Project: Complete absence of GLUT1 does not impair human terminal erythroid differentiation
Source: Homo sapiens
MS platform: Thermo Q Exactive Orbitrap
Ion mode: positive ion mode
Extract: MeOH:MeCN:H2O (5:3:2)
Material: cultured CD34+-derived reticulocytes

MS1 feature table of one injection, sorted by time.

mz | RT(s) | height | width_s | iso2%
300.0603 | 128 | 3.6e4 | 1 | -
301.0579 | 128 | 2.6e4 | 1 | -
408.3311 | 128 | 1.7e4 | 5 | -
364.3051 | 128 | 1.4e4 | 3 | -
217.1622 | 128 | 1.4e4 | 2 | -
197.1898 | 128 | 1.4e4 | 6 | -
454.3885 | 128 | 1.2e4 | 2 | -
251.2002 | 128 | 1.2e4 | 4 | -
496.3837 | 128 | 8.9e3 | 2 | -
170.0963 | 128 | 8.4e4 | 2 | -
252.1197 | 128 | 4.7e4 | 2 | -
236.1643 | 128 | 4.6e4 | 2 | -
420.3313 | 128 | 4.6e4 | 2 | -
213.1847 | 128 | 3.5e4 | 3 | -
526.2925 | 128 | 3.3e4 | 2 | -
342.3724 | 128 | 2.8e4 | 3 | -
227.2002 | 128 | 2.4e4 | 5 | -
456.3525 | 128 | 2.2e4 | 2 | -
135.1168 | 128 | 1.6e4 | 5 | -
391.1461 | 129 | 2.9e4 | 3 | -
449.3617 | 129 | 1.8e4 | 2 | -
425.2867 | 129 | 1.7e4 | 2 | -
369.3834 | 129 | 1.4e4 | 6 | -
167.0702 | 129 | 1.2e5 | 2 | -
465.1093 | 129 | 8.8e4 | 2 | -
429.0881 | 129 | 8.4e4 | 3 | 21
445.3392 | 129 | 7.3e4 | 2 | -
327.2137 | 129 | 4.6e4 | 8 | -
193.1221 | 129 | 3.1e4 | 1 | -
301.1542 | 129 | 2.9e4 | 2 | -
299.2576 | 129 | 2.6e4 | 2 | -
237.1847 | 129 | 1.7e4 | 8 | -
541.3510 | 129 | 1.7e4 | 4 | -
305.2318 | 129 | 1.6e4 | 8 | -
700.5258 | 129 | 9.5e3 | 5 | -
291.1932 | 129 | 9.1e3 | 3 | -
487.0911 | 130 | 1.3e5 | 2 | 23
447.0986 | 130 | 1.2e5 | 3 | 22
533.4305 | 130 | 8.3e4 | 3 | -
510.1672 | 130 | 4.5e4 | 3 | -
